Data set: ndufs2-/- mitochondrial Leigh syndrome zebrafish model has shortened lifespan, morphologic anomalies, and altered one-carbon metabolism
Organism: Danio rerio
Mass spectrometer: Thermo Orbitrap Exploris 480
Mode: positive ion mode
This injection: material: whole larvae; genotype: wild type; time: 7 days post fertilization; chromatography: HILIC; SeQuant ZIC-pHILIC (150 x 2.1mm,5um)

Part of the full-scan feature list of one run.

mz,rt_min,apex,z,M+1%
102.128,0.73,1.0e5,-,-
168.077,0.73,1.0e5,-,-
84.081,0.73,1.0e5,-,-
111.055,0.73,9.8e4,-,-
86.060,0.73,9.2e4,-,-
290.270,0.73,7.8e4,-,-
145.097,0.73,7.3e4,-,-
247.167,0.75,1.0e6,1,14
274.275,0.75,5.0e5,-,-
230.140,0.75,4.0e5,-,-
195.123,0.75,2.6e5,-,-
120.066,0.75,1.3e5,-,-
185.165,0.75,1.2e5,-,-
192.139,0.75,1.0e5,-,-
194.118,0.75,9.8e4,-,-
151.097,0.75,9.8e4,-,-
246.243,0.75,8.8e4,-,-
169.134,0.75,8.0e4,-,-
155.155,0.75,7.9e4,-,-
214.253,0.75,7.3e4,-,-
89.071,0.78,1.2e6,-,-
385.274,0.78,8.9e5,-,-
884.545,0.78,3.3e5,-,-
198.160,0.78,2.9e5,-,-
86.097,0.78,2.2e5,-,-
113.116,0.78,2.0e5,-,-
100.112,0.78,1.9e5,-,-
310.202,0.78,1.4e5,-,-
254.223,0.78,1.1e5,-,-
186.124,0.78,1.1e5,-,-
102.091,0.78,8.4e4,-,-
139.123,0.78,8.2e4,-,-
603.536,0.80,1.1e6,-,-
605.551,0.80,7.0e5,-,-
240.208,0.80,1.9e5,-,-
116.071,0.80,1.7e5,-,-
579.536,0.83,1.7e6,-,-
700.573,0.83,1.6e6,1,41
628.552,0.83,1.4e6,-,-
576.536,0.83,1.3e6,-,-
681.507,0.83,1.2e6,1,38
663.455,0.83,1.2e6,1,36
656.583,0.83,1.0e6,-,-
693.565,0.83,9.3e5,-,-
610.185,0.83,8.8e5,1,36
675.262,0.83,8.2e5,-,-
531.275,0.83,8.0e5,-,-
455.335,0.83,8.0e5,-,-
659.288,0.83,7.4e5,-,-
150.113,0.83,7.0e5,-,-
593.515,0.83,7.0e5,-,-
709.539,0.83,6.5e5,-,-
417.337,0.83,5.6e5,-,-
339.290,0.83,5.1e5,-,-
621.546,0.83,5.0e5,-,-
684.206,0.83,4.9e5,-,-
721.508,0.83,4.8e5,-,-
104.071,0.83,4.7e5,-,-
157.170,0.83,4.6e5,-,-
371.102,0.83,4.1e5,-,-
852.576,0.83,4.1e5,-,-
589.328,0.83,3.8e5,-,-
429.373,0.83,3.5e5,-,-
684.562,0.83,3.5e5,-,-
132.102,0.83,2.9e5,-,-
226.181,0.83,2.5e5,-,-
399.251,0.85,1.4e6,-,-
458.421,0.85,1.2e6,1,45
682.562,0.85,1.1e6,-,-
135.081,0.85,6.9e5,-,-
538.370,0.85,5.3e5,-,-
430.390,0.85,5.1e5,-,-
647.110,0.85,4.6e5,-,-
450.380,0.85,4.3e5,-,-
390.322,0.85,3.8e5,-,-
387.194,0.87,1.7e6,-,-
633.429,0.87,9.9e5,-,-
119.086,0.87,8.7e5,-,-
691.471,0.87,7.3e5,-,-
655.443,0.87,6.4e5,-,-
604.409,0.87,5.9e5,-,-
484.385,0.87,5.4e5,-,-
735.498,0.87,5.4e5,-,-
119.085,0.87,5.0e5,-,-
667.117,0.87,4.7e5,-,-
297.134,0.87,4.3e5,-,-
397.202,0.87,4.2e5,-,-
618.407,0.87,4.1e5,-,-
678.474,0.87,3.8e5,-,-
630.480,0.87,3.8e5,-,-
699.470,0.87,3.4e5,-,-
640.537,0.87,3.0e5,-,-
778.539,0.90,1.4e6,1,44
546.368,0.90,1.1e6,-,-
86.729,0.90,9.3e5,-,-
92.734,0.90,9.1e5,-,-
429.294,0.90,8.8e5,-,-
677.455,0.90,8.6e5,1,57
502.341,0.90,8.6e5,-,-
575.388,0.90,7.8e5,-,-
626.421,0.90,7.7e5,-,-
874.597,0.90,7.0e5,-,-
648.434,0.90,6.6e5,-,-
494.344,0.90,5.8e5,-,-
396.333,0.90,5.7e5,-,-
524.856,0.90,5.7e5,-,-
487.336,0.90,5.1e5,-,-
509.349,0.90,4.9e5,-,-
440.359,0.90,4.9e5,-,-
528.411,0.90,4.9e5,-,-
669.945,0.90,4.7e5,-,-
465.323,0.90,4.7e5,-,-
611.417,0.90,4.6e5,-,-
872.582,0.90,4.5e5,-,-
470.370,0.90,4.3e5,-,-
648.417,0.90,4.3e5,-,-
446.385,0.90,4.2e5,-,-
616.464,0.90,4.1e5,-,-
677.120,0.90,4.0e5,-,-
454.375,0.90,4.0e5,-,-
572.438,0.90,3.6e5,-,-
498.401,0.90,3.5e5,-,-
657.113,0.90,3.3e5,-,-
776.560,0.92,1.5e6,-,-
818.607,0.92,1.5e6,1,47
778.576,0.92,1.4e6,-,-
900.613,0.92,1.3e6,1,47
762.544,0.92,9.9e5,-,-
848.618,0.92,9.1e5,1,55
619.414,0.92,8.9e5,-,-
89.730,0.92,8.7e5,-,-
769.558,0.92,8.5e5,-,-
790.539,0.92,8.2e5,1,50
708.475,0.92,8.0e5,-,-
818.570,0.92,7.6e5,1,77
826.539,0.92,7.5e5,-,-
752.501,0.92,6.9e5,-,-
802.537,0.92,6.9e5,1,67
86.953,0.92,6.9e5,-,-
560.365,0.92,6.9e5,-,-
599.071,0.92,6.6e5,-,-
531.362,0.92,6.5e5,-,-
721.481,0.92,6.5e5,1,65
458.315,0.92,6.1e5,-,-
607.410,0.92,5.9e5,-,-
451.307,0.92,5.5e5,-,-
597.401,0.92,5.5e5,-,-
466.312,0.92,5.4e5,-,-
568.381,0.92,5.3e5,-,-
629.425,0.92,4.9e5,-,-
89.842,0.92,4.8e5,-,-
706.478,0.92,4.7e5,-,-
612.407,0.92,4.6e5,-,-
644.432,0.92,4.5e5,-,-
726.153,0.92,4.3e5,-,-
574.380,0.92,4.2e5,-,-
88.066,0.92,4.0e5,-,-
662.444,0.92,3.9e5,-,-
692.463,0.92,3.8e5,-,-
516.339,0.92,3.6e5,-,-
634.420,0.92,3.6e5,-,-
652.441,0.92,3.6e5,3,129
898.596,0.92,3.6e5,-,-
686.464,0.92,2.9e5,-,-
844.526,0.95,1.2e6,1,70
760.609,0.95,1.2e6,-,-
812.619,0.95,9.2e5,-,-
436.302,0.95,7.7e5,-,-
800.581,0.95,7.6e5,1,40
620.422,0.95,7.3e5,-,-
754.538,0.95,6.9e5,-,-
796.527,0.95,6.7e5,-,-
796.623,0.95,6.1e5,-,-
854.628,0.95,5.9e5,-,-
89.843,0.95,5.5e5,-,-
92.846,0.95,5.4e5,-,-
480.328,0.95,4.8e5,-,-
860.618,0.95,4.1e5,-,-
613.747,0.95,3.4e5,-,-
810.544,0.95,2.8e5,-,-
796.586,0.97,1.5e6,1,49
84.621,0.97,1.1e6,-,-
81.619,0.97,1.0e6,-,-
664.449,0.97,9.1e5,-,-
690.544,0.97,8.0e5,-,-
738.508,0.97,8.0e5,-,-
473.320,0.97,7.7e5,-,-
553.375,0.97,7.4e5,-,-
724.529,0.97,7.3e5,1,41
576.396,0.97,5.5e5,-,-
226.776,0.97,5.4e5,-,-
604.391,0.97,5.1e5,-,-
776.581,0.97,4.5e5,-,-
816.624,0.97,3.2e5,-,-
562.380,0.99,1.1e6,-,-
694.459,0.99,9.0e5,1,59
740.524,0.99,8.9e5,-,-
158.154,0.99,8.4e5,-,-
691.547,0.99,5.9e5,-,-
495.333,0.99,5.4e5,-,-
